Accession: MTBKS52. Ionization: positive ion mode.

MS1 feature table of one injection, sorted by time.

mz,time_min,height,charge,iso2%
114.974,4.36,1.7e1,-,-
130.011,4.36,9.1e0,-,-
179.075,4.38,4.5e1,-,-
111.976,4.38,9.7e0,-,-
433.114,4.38,7.1e0,-,-
566.177,4.39,4.4e1,-,-
186.969,4.39,2.0e1,-,-
406.070,4.39,1.4e1,-,-
811.142,4.40,3.2e1,-,-
520.344,4.40,2.5e1,-,-
756.191,4.40,2.2e1,-,-
156.967,4.40,6.8e0,-,-
647.159,4.41,3.1e1,-,-
1465.338,4.41,2.0e1,-,-
801.197,4.41,2.0e1,-,-
177.057,4.41,1.0e1,-,-
841.132,4.41,3.2e1,-,-
649.158,4.41,2.2e1,-,-
725.159,4.41,1.4e1,-,-
664.087,4.42,2.1e1,-,-
340.058,4.42,2.0e1,-,-
332.071,4.42,1.3e1,-,-
577.161,4.43,1.8e1,-,-
579.181,4.44,3.8e1,1,-
130.012,4.45,7.1e0,-,-
102.093,4.46,2.9e1,-,-
111.988,4.46,1.5e1,-,-
112.960,4.46,9.1e0,-,-
102.028,4.47,7.1e0,-,-
115.967,4.48,1.4e1,-,-
143.966,4.48,1.0e1,-,-
142.963,4.49,1.2e1,-,-
159.970,4.49,1.0e1,-,-
565.177,4.50,9.1e0,-,-
128.955,4.51,3.9e1,-,-
682.144,4.52,2.0e1,-,-
686.179,4.52,1.2e1,-,-
149.951,4.52,8.1e0,-,-
130.970,4.53,4.0e1,-,-
279.176,4.53,3.3e1,-,-
596.186,4.54,3.7e1,-,-
110.019,4.56,1.6e1,-,-
184.985,4.56,6.1e0,-,-
577.159,4.57,1.1e1,-,-
609.187,4.57,2.3e1,-,-
158.004,4.57,1.7e1,-,-
201.011,4.57,1.6e1,-,-
115.965,4.57,1.5e1,-,-
185.989,4.59,1.1e1,-,-
114.973,4.59,9.1e0,-,-
756.305,4.59,5.1e0,-,-
235.190,4.60,6.1e0,-,-
159.969,4.61,1.3e1,-,-
347.174,4.62,3.2e1,-,-
356.238,4.62,1.5e1,-,-
578.171,4.62,7.1e0,-,-
670.179,4.64,3.2e1,-,-
639.170,4.64,2.1e1,-,-
184.988,4.64,6.1e0,-,-
342.141,4.65,2.0e1,-,-
137.061,4.65,1.8e1,-,-
102.092,4.66,1.9e1,-,-
577.169,4.66,1.6e1,-,-
787.222,4.67,4.5e1,-,-
130.973,4.67,3.7e1,-,-
117.937,4.68,7.1e0,-,-
305.991,4.68,1.2e1,-,-
114.969,4.68,6.1e0,-,-
201.013,4.70,1.2e1,-,-
130.010,4.70,8.1e0,-,-
533.204,4.72,2.0e1,-,-
452.136,4.73,1.4e1,-,-
155.009,4.74,2.6e1,-,-
831.249,4.74,8.1e0,-,-
184.996,4.74,7.3e0,-,-
155.005,4.79,2.3e1,-,-
159.969,4.79,1.4e1,-,-
100.510,4.79,1.5e1,-,-
241.887,4.79,5.1e0,-,-
145.935,4.80,1.2e1,-,-
169.984,4.80,1.0e1,-,-
201.018,4.83,1.2e1,-,-
854.147,4.84,3.2e1,-,-
165.059,4.84,2.1e1,-,-
834.225,4.85,1.4e1,-,-
810.172,4.85,9.1e0,-,-
855.146,4.85,4.6e1,-,-
1625.338,4.85,1.1e1,-,-
805.211,4.86,2.8e1,-,-
785.201,4.87,2.2e1,-,-
827.179,4.87,2.1e1,-,-
809.153,4.87,2.0e1,-,-
798.673,4.87,1.6e1,-,-
841.158,4.87,5.1e0,-,-
414.075,4.88,2.4e1,-,-
824.631,4.88,1.9e1,-,-
624.284,4.88,1.1e1,-,-
869.657,4.88,7.1e0,-,-
158.005,4.90,1.8e1,-,-
102.014,4.90,1.1e1,-,-
102.092,4.90,2.2e1,-,-
130.008,4.90,7.1e0,-,-
186.963,4.91,2.9e1,-,-
301.080,4.91,2.2e1,-,-
182.983,4.91,1.5e1,-,-
677.211,4.94,8.1e0,-,-
516.169,4.95,2.0e1,-,-
111.984,4.95,1.2e1,-,-
169.990,4.95,9.0e0,-,-
567.173,4.96,1.7e1,-,-
117.963,4.96,1.5e1,-,-
155.004,4.97,2.4e1,-,-
112.956,4.97,7.1e0,-,-
114.069,4.97,5.1e0,-,-
100.512,4.99,1.1e1,-,-
671.206,5.00,2.8e1,-,-
102.095,5.00,2.2e1,-,-
110.018,5.00,1.7e1,-,-
111.020,5.01,4.4e1,-,-
112.020,5.01,1.6e1,-,-
102.018,5.01,8.4e0,-,-
672.190,5.01,1.1e1,-,-
577.153,5.02,2.8e1,-,-
565.151,5.03,1.7e1,-,-
185.988,5.04,1.5e1,-,-
655.204,5.05,2.1e1,-,-
201.009,5.05,1.8e1,-,-
110.024,5.08,9.1e0,-,-
112.964,5.09,1.1e1,-,-
140.958,5.09,6.1e0,-,-
111.523,5.10,9.1e0,-,-
317.035,5.12,3.8e1,-,-
186.961,5.12,3.3e1,-,-
595.172,5.13,4.3e1,-,-
158.007,5.13,2.1e1,-,-
112.018,5.14,1.8e1,-,-
201.011,5.14,1.8e1,-,-
801.232,5.15,4.3e1,1,-
128.956,5.15,4.0e1,-,-
130.971,5.18,4.5e1,-,-
774.233,5.18,8.1e0,-,-
115.968,5.18,1.6e1,-,-
110.019,5.19,1.5e1,-,-
102.026,5.19,1.0e1,-,-
102.091,5.20,1.7e1,-,-
155.002,5.21,3.1e1,-,-
201.015,5.22,1.8e1,-,-
263.976,5.23,1.0e1,-,-
111.986,5.24,2.0e1,-,-
117.938,5.26,7.1e0,-,-
241.895,5.26,7.1e0,-,-
110.022,5.27,1.4e1,-,-
891.198,5.27,1.3e1,-,-
102.015,5.27,1.0e1,-,-
875.209,5.27,9.1e0,-,-
208.959,5.27,6.1e0,-,-
130.968,5.28,3.7e1,-,-
149.961,5.28,6.1e0,-,-
1530.300,5.29,2.6e1,-,-
1039.697,5.29,9.1e0,-,-
633.087,5.29,2.7e1,-,-
495.987,5.29,2.0e1,-,-
546.054,5.29,1.9e1,-,-
525.119,5.30,3.9e1,-,-
758.212,5.30,1.9e1,-,-
171.149,5.30,6.1e0,-,-
956.252,5.31,4.5e1,-,-
829.185,5.31,4.3e1,-,-
158.006,5.31,1.8e1,-,-
509.138,5.31,1.7e1,-,-
508.117,5.33,1.7e1,-,-
558.081,5.33,1.5e1,-,-
100.508,5.33,8.1e0,-,-
139.994,5.33,7.7e0,-,-
845.215,5.34,4.4e1,-,-
133.103,5.34,3.0e1,-,-
815.213,5.34,1.2e1,-,-
515.143,5.34,8.1e0,-,-
130.970,5.35,4.5e1,-,-
191.146,5.35,4.4e1,-,-
128.952,5.35,3.6e1,-,-
112.957,5.35,1.1e1,-,-
102.093,5.36,2.1e1,-,-
182.990,5.36,1.4e1,-,-
100.511,5.36,1.2e1,-,-
139.979,5.37,1.0e1,-,-
145.934,5.38,9.1e0,-,-
149.952,5.39,6.5e0,-,-
185.122,5.40,1.2e1,-,-
158.005,5.40,2.3e1,-,-
156.970,5.40,1.1e1,-,-
187.965,5.40,6.1e0,-,-
241.889,5.44,7.3e0,-,-
130.969,5.45,4.5e1,-,-
185.988,5.45,1.4e1,-,-
520.242,5.45,8.1e0,-,-
171.999,5.48,1.2e1,-,-
114.971,5.48,1.1e1,-,-
137.961,5.48,7.1e0,-,-
107.076,5.49,5.1e0,-,-
771.220,5.51,4.6e1,-,-
833.219,5.51,1.6e1,-,-
829.179,5.52,8.1e0,-,-
754.254,5.53,3.8e1,-,-
145.936,5.53,1.3e1,-,-
115.962,5.53,9.8e0,-,-
111.519,5.55,7.1e0,-,-
100.015,5.55,6.1e0,-,-
715.207,5.56,2.0e1,-,-
140.957,5.56,6.2e0,-,-
433.250,5.57,1.5e1,-,-
114.972,5.57,1.3e1,-,-
113.019,5.57,7.1e0,-,-
139.965,5.57,6.1e0,-,-
158.006,5.58,2.4e1,-,-
184.989,5.58,8.4e0,-,-
110.020,5.59,1.9e1,-,-
149.958,5.59,1.1e1,-,-
169.983,5.59,8.1e0,-,-
115.967,5.61,1.4e1,-,-
112.018,5.61,2.1e1,-,-
100.508,5.62,1.1e1,-,-
112.958,5.62,9.1e0,-,-
112.519,5.62,8.1e0,-,-
660.205,5.63,2.4e1,-,-
171.998,5.63,8.8e0,-,-
128.957,5.64,3.8e1,-,-
719.218,5.65,3.0e1,-,-
130.012,5.65,1.1e1,-,-
112.015,5.66,2.0e1,-,-
303.886,5.66,5.1e0,-,-
185.986,5.67,1.3e1,-,-
169.980,5.67,1.2e1,-,-
149.964,5.67,9.1e0,-,-
156.969,5.68,6.8e0,-,-
201.009,5.69,1.8e1,-,-
741.197,5.72,2.7e1,-,-
158.003,5.72,2.2e1,-,-
102.016,5.74,7.5e0,-,-
100.012,5.74,7.1e0,-,-
771.214,5.75,4.9e1,1,-
158.006,5.75,2.0e1,-,-
111.991,5.75,1.4e1,-,-
772.208,5.76,1.9e1,-,-
128.956,5.77,4.5e1,-,-
186.962,5.78,3.4e1,-,-
159.971,5.78,1.3e1,-,-
139.992,5.78,7.1e0,-,-
112.019,5.78,2.7e1,-,-
201.011,5.78,1.7e1,-,-
112.959,5.79,1.4e1,-,-
579.147,5.80,3.1e1,-,-
117.960,5.80,7.1e0,-,-
155.003,5.82,3.1e1,-,-
159.966,5.82,1.2e1,-,-
219.107,5.82,1.0e1,-,-
303.888,5.82,8.1e0,-,-
241.889,5.85,5.1e0,-,-
143.964,5.86,1.5e1,-,-
138.977,5.88,6.4e0,-,-
139.991,5.89,1.0e1,-,-
111.984,5.89,2.0e1,-,-
237.960,5.90,2.7e1,-,-
110.021,5.91,2.3e1,-,-
1279.555,5.91,6.5e0,-,-
117.962,5.92,6.1e0,-,-
130.971,5.93,4.8e1,-,-
1707.712,5.94,1.3e1,-,-
102.016,5.94,1.0e1,-,-
158.003,5.95,1.3e1,-,-
1138.715,5.95,9.7e0,-,-
171.992,5.96,9.5e0,-,-
145.934,5.97,1.5e1,-,-
112.019,5.98,2.6e1,-,-
130.973,6.00,3.9e1,-,-
156.967,6.00,7.1e0,-,-
139.991,6.01,1.3e1,-,-
159.970,6.01,1.2e1,-,-
115.969,6.02,1.7e1,-,-
158.005,6.03,1.8e1,-,-
114.973,6.04,1.3e1,-,-
110.023,6.05,1.7e1,-,-
112.959,6.05,1.5e1,-,-
776.229,6.05,5.1e0,-,-
701.219,6.05,1.4e1,-,-
111.523,6.05,6.1e0,-,-
186.962,6.06,3.0e1,-,-
115.964,6.07,1.4e1,-,-
156.971,6.07,1.0e1,-,-
130.015,6.07,8.1e0,-,-
128.953,6.08,4.2e1,-,-
659.200,6.09,3.4e1,-,-
111.984,6.09,1.9e1,-,-
142.964,6.09,7.1e0,-,-
126.963,6.09,5.1e0,-,-
241.887,6.11,1.0e1,-,-
145.958,6.11,8.1e0,-,-
171.142,6.11,6.1e0,-,-
102.092,6.11,2.2e1,-,-
182.984,6.11,1.9e1,-,-
671.211,6.12,1.4e1,-,-
145.934,6.13,8.2e0,-,-
100.511,6.14,1.7e1,-,-
110.020,6.15,2.0e1,-,-
201.013,6.16,2.3e1,-,-
185.988,6.16,1.7e1,-,-
117.938,6.16,9.1e0,-,-
102.511,6.16,5.1e0,-,-
158.005,6.17,2.3e1,-,-
114.081,6.17,5.1e0,-,-
102.094,6.19,2.6e1,-,-
143.963,6.20,1.0e1,-,-
140.963,6.22,1.0e1,-,-
137.979,6.22,6.9e0,-,-
126.964,6.23,7.1e0,-,-
100.009,6.25,6.1e0,-,-
102.091,6.26,1.9e1,-,-
171.154,6.27,5.1e0,-,-
114.974,6.28,1.5e1,-,-
145.930,6.28,1.2e1,-,-
130.013,6.30,1.1e1,-,-
1461.823,6.30,7.1e0,-,-
101.507,6.30,5.1e0,-,-
171.993,6.32,9.1e0,-,-
147.976,6.32,6.4e0,-,-
159.968,6.33,1.2e1,-,-
100.015,6.33,6.1e0,-,-
890.604,6.33,5.1e0,-,-
158.002,6.33,2.3e1,-,-
612.172,6.33,6.1e0,-,-
100.508,6.34,1.2e1,-,-
115.970,6.36,1.8e1,-,-
140.999,6.36,6.1e0,-,-
128.955,6.37,4.8e1,-,-
832.153,6.38,7.1e0,-,-
873.171,6.39,2.5e1,-,-
1462.060,6.39,6.1e0,-,-
558.184,6.40,4.2e1,-,-
778.226,6.40,1.8e1,-,-
111.990,6.40,1.5e1,-,-
199.995,6.40,7.1e0,-,-
139.965,6.41,1.1e1,-,-
149.955,6.43,7.1e0,-,-
749.245,6.44,5.1e0,-,-
186.964,6.44,4.2e1,-,-
138.978,6.44,6.4e0,-,-
143.037,6.45,8.1e0,-,-
159.967,6.46,1.2e1,-,-
102.093,6.49,2.2e1,-,-
142.966,6.49,1.1e1,-,-
117.965,6.49,8.1e0,-,-
156.973,6.49,8.1e0,-,-
112.964,6.49,1.2e1,-,-
186.960,6.50,3.6e1,-,-
100.018,6.50,6.1e0,-,-
182.987,6.53,2.3e1,-,-
115.968,6.54,1.5e1,-,-
112.957,6.55,1.7e1,-,-
145.932,6.55,1.1e1,-,-
169.979,6.56,9.1e0,-,-
143.962,6.57,1.4e1,-,-
159.963,6.57,1.1e1,-,-
100.011,6.57,6.1e0,-,-
155.001,6.58,2.9e1,-,-
111.986,6.58,1.9e1,-,-
182.977,6.59,1.6e1,-,-
149.952,6.59,1.1e1,-,-
139.964,6.59,9.1e0,-,-
241.886,6.61,1.2e1,-,-
315.237,6.61,9.1e0,-,-
158.008,6.62,2.4e1,-,-
549.301,6.62,1.6e1,-,-
201.010,6.63,2.1e1,-,-
115.964,6.63,1.8e1,-,-
112.960,6.64,1.3e1,-,-
117.939,6.64,1.1e1,-,-
128.957,6.65,4.2e1,-,-
110.023,6.65,1.6e1,-,-
102.012,6.66,7.1e0,-,-
155.003,6.68,3.1e1,-,-
114.975,6.68,1.1e1,-,-
112.962,6.71,1.5e1,-,-
169.983,6.71,1.3e1,-,-
117.958,6.71,6.2e0,-,-
182.986,6.71,2.2e1,-,-
112.957,6.71,1.3e1,-,-
185.990,6.72,1.6e1,-,-
159.970,6.73,1.9e1,-,-
275.891,6.73,6.1e0,-,-
110.019,6.74,2.2e1,-,-
111.987,6.74,1.9e1,-,-
158.004,6.75,2.2e1,-,-
100.510,6.75,2.0e1,-,-
186.961,6.76,4.1e1,-,-
102.095,6.76,2.3e1,-,-
111.523,6.76,1.2e1,-,-
130.009,6.77,1.6e1,-,-
115.968,6.77,1.6e1,-,-
141.001,6.77,7.1e0,-,-
140.957,6.79,6.1e0,-,-
